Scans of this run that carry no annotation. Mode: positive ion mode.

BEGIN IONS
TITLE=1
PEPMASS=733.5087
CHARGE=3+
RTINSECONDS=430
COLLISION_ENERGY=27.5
174.588 4
184.074 12
309.280 100
310.283 16
410.906 6
633.988 7
849.368 8
1514.011 8
END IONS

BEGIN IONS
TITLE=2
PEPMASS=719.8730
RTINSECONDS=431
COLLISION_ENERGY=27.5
91.948 5
91.952 24
184.074 100
218.134 5
309.278 7
352.061 26
598.649 6
689.989 6
END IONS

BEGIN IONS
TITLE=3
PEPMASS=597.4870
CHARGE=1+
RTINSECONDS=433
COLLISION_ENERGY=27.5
67.055 45
69.070 69
77.913 33
79.054 51
81.070 99
83.086 53
91.055 57
91.948 51
91.953 80
93.070 53
95.086 88
97.065 46
97.102 74
121.102 49
121.979 31
133.101 39
135.117 36
156.058 32
203.179 33
220.862 31
243.002 33
311.259 100
END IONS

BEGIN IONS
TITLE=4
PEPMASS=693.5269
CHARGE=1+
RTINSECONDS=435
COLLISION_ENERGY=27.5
57.024 3
77.054 3
77.058 7
91.953 19
150.901 4
342.161 4
409.259 11
691.225 4
693.529 100
END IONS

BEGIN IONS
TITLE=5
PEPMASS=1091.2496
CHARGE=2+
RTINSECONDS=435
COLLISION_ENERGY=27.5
157.279 6
201.685 8
252.769 8
265.331 8
267.123 8
309.280 100
310.285 13
474.255 10
504.168 10
540.479 16
664.464 24
1115.041 11
1706.394 13
END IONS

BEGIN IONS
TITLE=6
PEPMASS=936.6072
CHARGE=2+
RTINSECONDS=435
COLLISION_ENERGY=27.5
133.086 21
299.081 9
300.670 10
307.264 10
309.279 100
403.473 10
480.050 10
648.791 12
1611.513 14
1871.806 15
END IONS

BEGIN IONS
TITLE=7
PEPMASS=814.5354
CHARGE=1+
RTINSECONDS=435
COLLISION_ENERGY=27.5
86.097 30
91.953 83
146.981 27
155.982 19
184.074 100
239.020 20
422.945 19
432.074 22
581.866 20
631.473 24
691.822 21
END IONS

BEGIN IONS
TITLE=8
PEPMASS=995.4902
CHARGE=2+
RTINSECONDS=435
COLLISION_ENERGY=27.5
141.227 13
147.154 11
199.318 17
250.970 16
394.022 19
540.477 70
664.469 100
723.542 87
727.873 24
1290.224 23
END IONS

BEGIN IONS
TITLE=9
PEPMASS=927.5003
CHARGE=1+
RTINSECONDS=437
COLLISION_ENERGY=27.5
91.953 100
146.981 31
149.823 20
271.292 25
276.807 26
341.262 24
364.439 23
415.026 25
438.137 22
540.475 63
628.798 25
641.550 24
664.469 49
723.540 48
END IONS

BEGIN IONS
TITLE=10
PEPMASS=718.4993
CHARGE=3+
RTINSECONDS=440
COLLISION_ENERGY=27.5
149.221 3
177.114 4
184.074 4
184.947 4
219.124 4
240.901 3
309.279 100
310.283 17
333.647 5
385.806 5
1275.076 5
1512.711 6
END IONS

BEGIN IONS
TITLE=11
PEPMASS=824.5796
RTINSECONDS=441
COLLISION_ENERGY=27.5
86.096 4
91.949 5
91.955 6
184.074 100
302.321 4
501.396 4
641.570 4
END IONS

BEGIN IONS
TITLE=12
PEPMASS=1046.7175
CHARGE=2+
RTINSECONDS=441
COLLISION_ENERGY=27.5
145.898 4
153.777 5
187.777 6
233.015 6
235.142 6
239.630 7
309.279 100
310.284 16
471.855 8
592.582 8
793.478 11
1434.400 8
END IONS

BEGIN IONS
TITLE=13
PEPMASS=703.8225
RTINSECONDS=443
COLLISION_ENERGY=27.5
74.899 1
86.097 4
87.045 2
89.060 4
91.949 2
91.955 2
125.000 1
133.086 3
136.927 1
184.074 100
185.078 29
186.078 12
309.280 6
373.885 1
389.661 1
433.834 1
END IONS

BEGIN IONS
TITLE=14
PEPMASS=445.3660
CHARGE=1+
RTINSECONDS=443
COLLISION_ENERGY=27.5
50.069 27
57.070 45
91.950 81
104.118 33
304.815 38
445.365 100
END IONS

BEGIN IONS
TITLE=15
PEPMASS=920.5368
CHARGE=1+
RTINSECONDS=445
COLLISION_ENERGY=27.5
67.054 2
71.073 1
79.054 2
81.070 1
86.097 28
89.060 1
91.055 2
91.948 2
91.954 2
95.086 1
107.086 1
119.086 2
133.087 1
146.982 41
203.180 1
361.273 3
489.239 4
513.240 2
647.507 7
669.487 100
793.481 21
852.552 9
END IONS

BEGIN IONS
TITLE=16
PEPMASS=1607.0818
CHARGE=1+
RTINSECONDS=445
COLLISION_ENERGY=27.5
146.982 59
176.957 23
184.075 28
201.574 21
215.775 29
224.666 24
241.011 24
500.930 27
619.474 38
669.490 100
670.495 57
764.124 29
925.018 31
END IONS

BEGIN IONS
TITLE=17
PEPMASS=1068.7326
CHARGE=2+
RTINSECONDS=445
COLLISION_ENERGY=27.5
150.555 7
154.272 6
182.819 7
184.074 8
250.829 7
309.279 100
310.284 13
325.868 9
412.292 9
664.152 11
END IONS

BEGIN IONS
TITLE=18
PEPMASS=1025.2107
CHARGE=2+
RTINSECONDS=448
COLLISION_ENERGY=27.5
230.802 4
295.835 3
309.280 100
310.283 14
328.313 4
366.675 4
453.894 4
471.496 4
495.493 5
1484.279 6
1935.533 6
END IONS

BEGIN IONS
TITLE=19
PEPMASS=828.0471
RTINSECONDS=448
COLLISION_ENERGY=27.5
71.009 4
79.933 5
86.097 10
91.953 16
146.982 21
163.126 5
184.074 100
185.078 14
475.054 6
644.470 15
645.480 6
747.467 6
END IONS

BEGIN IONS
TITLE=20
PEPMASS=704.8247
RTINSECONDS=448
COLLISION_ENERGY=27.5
73.912 1
74.964 1
86.097 3
89.060 3
91.951 5
142.047 2
184.074 100
185.078 3
186.079 3
257.270 1
309.279 3
310.286 3
369.143 2
373.146 2
395.823 1
428.905 2
END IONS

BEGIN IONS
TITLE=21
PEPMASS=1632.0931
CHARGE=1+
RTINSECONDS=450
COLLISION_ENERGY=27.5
121.045 7
146.982 53
160.720 8
182.856 10
186.208 9
191.873 8
225.879 11
375.300 11
412.928 11
547.067 12
616.652 12
619.473 60
620.478 43
669.486 100
670.494 49
693.472 16
793.482 28
794.480 29
802.535 22
803.537 20
980.322 15
1095.210 15
END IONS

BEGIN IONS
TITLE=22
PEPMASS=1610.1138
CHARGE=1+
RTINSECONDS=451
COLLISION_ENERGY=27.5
112.971 2
125.000 3
156.372 2
184.074 100
185.076 6
204.098 3
331.513 3
495.176 3
765.908 3
840.406 4
1471.504 4
END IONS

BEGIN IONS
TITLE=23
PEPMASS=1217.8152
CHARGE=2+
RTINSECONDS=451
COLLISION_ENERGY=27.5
186.946 12
321.785 13
337.779 14
569.449 18
575.204 15
619.471 59
620.479 27
669.489 100
670.493 26
743.467 33
793.484 34
802.543 28
852.554 30
994.914 17
1911.328 18
END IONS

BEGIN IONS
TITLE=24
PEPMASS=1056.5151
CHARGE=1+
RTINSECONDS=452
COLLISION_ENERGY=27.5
86.097 16
91.949 62
146.982 35
657.889 17
669.482 100
793.474 33
852.551 26
END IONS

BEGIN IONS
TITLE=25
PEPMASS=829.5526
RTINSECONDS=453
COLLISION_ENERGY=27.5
80.901 2
86.097 20
91.950 4
146.982 36
147.985 2
184.074 100
241.003 2
271.140 2
292.970 2
309.281 2
337.131 2
354.686 2
391.335 2
410.690 2
437.155 2
624.502 3
646.491 25
770.481 3
END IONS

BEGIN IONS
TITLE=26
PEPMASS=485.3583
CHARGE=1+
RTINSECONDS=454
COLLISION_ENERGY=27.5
91.947 19
91.952 71
192.858 14
215.902 17
219.063 35
347.868 16
422.492 16
485.364 100
END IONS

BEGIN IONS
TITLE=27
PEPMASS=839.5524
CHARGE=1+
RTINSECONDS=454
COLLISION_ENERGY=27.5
60.054 27
62.037 30
91.949 54
91.954 55
171.189 39
184.074 100
798.780 45
END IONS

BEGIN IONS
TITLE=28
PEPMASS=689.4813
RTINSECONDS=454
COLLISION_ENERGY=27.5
60.081 1
86.097 3
91.952 1
104.107 1
184.074 100
END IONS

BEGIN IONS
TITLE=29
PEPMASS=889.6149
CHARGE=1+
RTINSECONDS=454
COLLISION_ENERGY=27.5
84.934 28
89.060 26
91.954 77
100.038 30
110.989 27
146.982 43
153.828 29
184.074 100
220.848 29
248.927 30
570.457 33
621.478 39
661.775 36
692.041 35
798.325 34
END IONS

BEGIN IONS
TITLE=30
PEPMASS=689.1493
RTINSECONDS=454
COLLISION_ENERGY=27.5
86.097 3
91.950 2
104.107 1
125.000 1
184.074 100
309.279 2
END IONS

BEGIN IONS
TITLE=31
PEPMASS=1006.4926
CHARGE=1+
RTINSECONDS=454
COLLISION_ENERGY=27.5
74.028 26
89.060 37
91.951 89
115.868 29
146.982 45
477.404 37
563.260 38
619.464 100
743.465 67
869.004 33
END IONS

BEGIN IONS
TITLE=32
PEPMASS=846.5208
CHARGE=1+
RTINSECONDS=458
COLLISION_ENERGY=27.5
65.967 1
66.099 1
71.074 2
79.940 2
81.070 2
86.097 41
91.952 14
135.117 2
146.982 100
162.957 3
184.074 2
465.241 3
573.489 27
595.471 92
719.465 38
778.538 28
END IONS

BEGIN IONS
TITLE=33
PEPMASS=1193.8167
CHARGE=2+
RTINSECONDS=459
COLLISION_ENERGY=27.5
308.200 13
358.990 12
430.011 13
465.944 13
595.470 71
596.475 26
619.477 50
645.486 100
646.488 33
669.495 31
719.469 42
743.470 28
752.518 17
769.486 35
770.475 16
778.530 66
779.541 16
802.528 26
828.553 34
1208.928 17
1215.194 17
1228.700 17
END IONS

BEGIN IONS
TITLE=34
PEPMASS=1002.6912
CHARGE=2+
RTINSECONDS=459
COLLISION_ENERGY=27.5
142.640 3
151.502 3
166.966 4
177.113 5
188.438 3
202.657 4
216.491 4
309.279 100
309.314 5
339.962 4
447.199 5
809.703 6
1160.804 7
1735.068 7
END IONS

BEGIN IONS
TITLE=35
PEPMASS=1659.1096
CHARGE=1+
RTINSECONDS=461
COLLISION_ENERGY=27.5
116.257 8
146.982 40
198.088 11
199.134 10
240.422 11
270.287 12
415.712 13
493.060 14
628.956 17
645.485 100
646.497 46
669.484 65
670.492 55
769.484 26
793.481 18
828.563 15
871.442 14
END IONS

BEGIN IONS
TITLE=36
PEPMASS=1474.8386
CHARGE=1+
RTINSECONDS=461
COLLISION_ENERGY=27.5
122.830 18
126.055 31
146.983 21
186.077 77
204.087 100
264.269 79
381.740 23
477.944 22
483.722 18
962.341 24
1155.073 27
1190.308 25
END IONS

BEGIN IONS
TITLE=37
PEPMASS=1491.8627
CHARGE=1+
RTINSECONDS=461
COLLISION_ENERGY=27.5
103.016 24
146.983 36
186.077 52
197.795 27
204.087 100
264.269 88
323.677 28
328.410 29
706.937 28
758.302 31
817.968 34
1340.920 32
END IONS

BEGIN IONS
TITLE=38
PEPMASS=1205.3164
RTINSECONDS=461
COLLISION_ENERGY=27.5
86.097 68
89.059 40
91.952 100
146.982 92
404.798 50
431.020 49
551.464 52
642.515 63
645.482 91
828.540 63
END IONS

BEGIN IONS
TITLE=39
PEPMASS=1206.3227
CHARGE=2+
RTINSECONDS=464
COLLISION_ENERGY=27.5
198.090 3
337.275 4
465.240 2
489.243 2
573.492 7
574.495 2
595.471 34
596.472 8
623.505 6
645.389 2
645.487 100
646.491 28
652.472 2
719.464 20
720.467 5
769.480 40
769.615 2
770.482 11
778.538 21
779.545 7
828.554 36
829.556 13
END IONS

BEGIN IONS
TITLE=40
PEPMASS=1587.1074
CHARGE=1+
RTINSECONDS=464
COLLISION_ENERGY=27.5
125.000 5
146.982 21
184.074 100
185.077 5
198.090 4
507.995 4
574.499 3
595.476 8
596.474 14
597.483 8
645.489 14
646.490 21
647.494 13
719.465 4
721.472 6
769.489 3
770.480 5
771.495 4
780.541 3
829.558 6
830.570 4
1059.328 3
END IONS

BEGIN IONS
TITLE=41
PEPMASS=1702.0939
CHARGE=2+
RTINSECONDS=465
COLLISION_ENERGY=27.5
268.964 3
429.194 4
549.082 4
623.504 7
645.487 100
646.493 5
723.090 5
769.479 60
770.482 6
828.553 87
829.561 7
928.703 4
942.875 5
1281.881 5
3384.568 6
END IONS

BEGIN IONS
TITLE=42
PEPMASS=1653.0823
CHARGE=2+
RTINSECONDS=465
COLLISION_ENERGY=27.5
259.720 8
279.697 7
394.452 8
402.198 8
425.681 11
595.472 56
596.476 25
645.488 100
646.486 64
719.466 50
720.462 25
769.483 68
770.485 26
778.532 62
779.543 33
828.548 78
829.553 45
910.009 12
END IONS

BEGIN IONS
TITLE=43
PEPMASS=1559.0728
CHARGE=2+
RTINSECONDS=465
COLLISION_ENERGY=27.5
214.648 22
571.740 29
595.473 65
645.489 100
646.490 42
769.482 38
778.535 60
808.348 30
828.552 30
867.887 27
1116.009 32
1587.346 32
2264.673 32
2644.375 33
END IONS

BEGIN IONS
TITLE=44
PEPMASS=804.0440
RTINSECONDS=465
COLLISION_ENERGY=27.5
86.097 4
125.000 1
146.982 1
184.074 100
620.473 1
END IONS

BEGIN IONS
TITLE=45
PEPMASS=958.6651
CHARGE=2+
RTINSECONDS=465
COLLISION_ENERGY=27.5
133.086 14
177.113 5
188.195 3
223.414 3
257.533 3
309.280 100
310.284 17
311.294 4
544.228 5
718.631 5
END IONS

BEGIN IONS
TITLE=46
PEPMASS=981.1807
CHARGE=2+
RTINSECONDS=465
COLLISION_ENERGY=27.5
146.981 2
148.761 2
171.251 3
177.112 6
183.453 3
202.299 3
309.279 100
310.283 15
375.203 4
532.383 4
645.485 8
997.101 5
1820.662 5
END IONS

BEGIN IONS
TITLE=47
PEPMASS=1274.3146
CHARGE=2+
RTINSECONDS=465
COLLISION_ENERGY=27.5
250.360 9
429.124 10
595.480 12
645.488 100
646.485 17
669.597 13
719.460 10
769.484 33
828.549 71
1117.202 12
1279.170 11
1332.261 13
2074.714 13
2408.022 12
END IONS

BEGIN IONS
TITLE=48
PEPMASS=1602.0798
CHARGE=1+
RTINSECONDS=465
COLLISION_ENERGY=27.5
120.617 26
146.982 96
154.987 23
184.074 100
209.508 31
255.185 32
273.196 40
303.174 37
368.534 44
497.543 38
529.170 36
595.474 99
645.496 100
646.488 54
828.558 53
918.625 44
1510.856 54
1530.274 44
END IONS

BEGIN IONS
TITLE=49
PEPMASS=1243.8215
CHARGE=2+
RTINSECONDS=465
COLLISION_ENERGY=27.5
172.189 14
180.868 14
220.995 19
236.513 15
416.981 20
461.237 17
645.488 100
646.497 33
669.487 58
769.486 48
784.710 20
828.554 60
921.757 24
1457.234 24
END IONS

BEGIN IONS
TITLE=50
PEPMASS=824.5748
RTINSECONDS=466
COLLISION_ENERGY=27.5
91.948 8
91.954 14
101.932 6
168.991 5
184.074 100
250.950 6
375.305 7
END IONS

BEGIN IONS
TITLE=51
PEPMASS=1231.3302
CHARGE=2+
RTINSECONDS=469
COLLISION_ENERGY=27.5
198.089 3
202.059 1
206.194 1
207.025 1
224.089 1
256.954 1
276.389 1
278.611 1
288.804 1
337.276 2
489.238 3
623.503 7
645.488 100
646.490 32
646.599 2
769.481 41
770.481 14
828.554 40
829.554 16
2454.576 2
END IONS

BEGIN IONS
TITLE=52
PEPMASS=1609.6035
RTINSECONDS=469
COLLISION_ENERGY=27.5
146.971 4
146.982 32
184.074 13
194.681 3
198.090 7
525.492 4
573.489 7
595.471 21
619.471 11
620.477 6
623.516 5
645.488 100
646.491 25
719.464 11
743.469 5
769.482 32
770.485 8
778.535 6
828.559 19
829.560 6
869.086 5
1458.091 5
END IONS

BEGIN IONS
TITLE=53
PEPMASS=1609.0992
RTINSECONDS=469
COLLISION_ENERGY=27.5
129.567 5
139.899 4
141.485 6
146.982 38
146.991 5
159.971 6
184.074 14
198.089 9
229.477 6
588.898 9
595.473 29
613.699 8
619.473 16
620.475 12
645.489 100
646.495 33
719.467 17
768.878 10
769.481 31
770.487 12
778.541 12
828.545 35
END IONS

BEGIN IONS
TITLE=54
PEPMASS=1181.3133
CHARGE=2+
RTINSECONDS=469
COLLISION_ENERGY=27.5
424.573 7
434.581 7
519.007 8
573.492 9
595.471 100
596.487 15
645.488 58
646.495 21
652.622 8
719.462 59
720.469 11
759.969 8
769.482 23
770.486 12
778.535 37
779.545 25
800.602 8
828.558 26
829.562 19
952.317 9
1004.315 9
1302.438 10
END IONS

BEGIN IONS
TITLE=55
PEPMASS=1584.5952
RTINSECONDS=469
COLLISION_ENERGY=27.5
146.982 46
184.073 2
198.090 8
337.274 2
439.226 2
465.239 4
489.243 2
573.490 17
595.472 63
596.473 8
623.505 7
645.326 2
645.487 100
646.494 11
719.463 28
769.480 31
770.477 2
778.541 21
779.544 3
828.554 19
829.565 3
1425.053 2
END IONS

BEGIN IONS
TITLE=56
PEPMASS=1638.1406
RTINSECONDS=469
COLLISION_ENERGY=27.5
146.982 37
184.074 100
189.771 7
198.089 9
238.433 8
307.481 8
330.484 10
339.408 9
573.487 13
595.475 41
596.474 25
645.485 45
646.489 46
647.494 24
648.500 16
719.464 18
720.468 13
769.477 17
770.481 14
779.544 13
829.561 14
830.564 23
END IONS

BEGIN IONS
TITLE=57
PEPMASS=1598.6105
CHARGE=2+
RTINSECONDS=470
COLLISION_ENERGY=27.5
284.920 23
285.602 22
617.984 32
645.490 100
646.494 40
769.487 51
778.547 27
828.553 38
829.557 29
1170.075 36
END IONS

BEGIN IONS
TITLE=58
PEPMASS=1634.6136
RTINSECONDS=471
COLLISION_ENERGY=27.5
146.982 19
198.089 3
337.275 4
397.756 1
623.505 8
645.488 100
646.490 10
769.479 27
770.485 3
828.551 19
829.562 2
1291.635 2
1572.830 2
END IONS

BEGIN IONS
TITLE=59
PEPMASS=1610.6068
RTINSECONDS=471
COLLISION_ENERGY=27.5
143.686 7
145.088 7
146.982 71
146.991 10
147.449 8
174.057 8
178.763 10
184.074 88
495.553 12
595.473 21
621.489 30
645.491 100
646.492 47
647.492 19
769.489 31
770.481 19
828.560 19
829.555 18
1477.846 16
1595.572 19
END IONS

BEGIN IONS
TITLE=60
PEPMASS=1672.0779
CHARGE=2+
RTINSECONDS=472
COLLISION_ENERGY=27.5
244.725 20
311.684 21
433.579 22
607.416 22
645.486 100
769.479 57
770.483 34
828.557 42
1076.742 27
2428.682 33
2547.778 32
3269.653 36
END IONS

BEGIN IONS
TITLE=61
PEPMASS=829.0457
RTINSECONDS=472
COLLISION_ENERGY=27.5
67.055 3
79.054 2
81.070 4
86.097 48
91.055 2
91.949 4
91.955 2
93.071 2
95.086 4
119.086 3
133.102 3
146.982 100
184.074 3
188.009 2
337.275 8
489.241 4
491.924 2
623.503 7
624.508 2
645.488 89
646.490 14
769.485 8
END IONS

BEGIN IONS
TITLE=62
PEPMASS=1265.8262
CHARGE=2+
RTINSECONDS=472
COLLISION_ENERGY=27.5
175.097 25
266.743 24
398.964 27
645.494 100
646.499 54
769.482 42
828.561 54
1681.660 32
END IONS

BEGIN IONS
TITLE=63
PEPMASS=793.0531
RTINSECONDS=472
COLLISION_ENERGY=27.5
79.082 2
86.097 5
91.950 9
184.074 100
185.077 4
235.241 2
321.902 2
END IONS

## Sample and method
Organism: Mus musculus
Mass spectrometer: Thermo Q Exactive Orbitrap
Medium: high-fat diet
Treatment: vehicle
Material: blood plasma
Sample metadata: sample source: Plasma; diet: HFD; chromatography: Reversed phase; Thermo Acclaim C30 (150 x 2.1mm,3um)
Study: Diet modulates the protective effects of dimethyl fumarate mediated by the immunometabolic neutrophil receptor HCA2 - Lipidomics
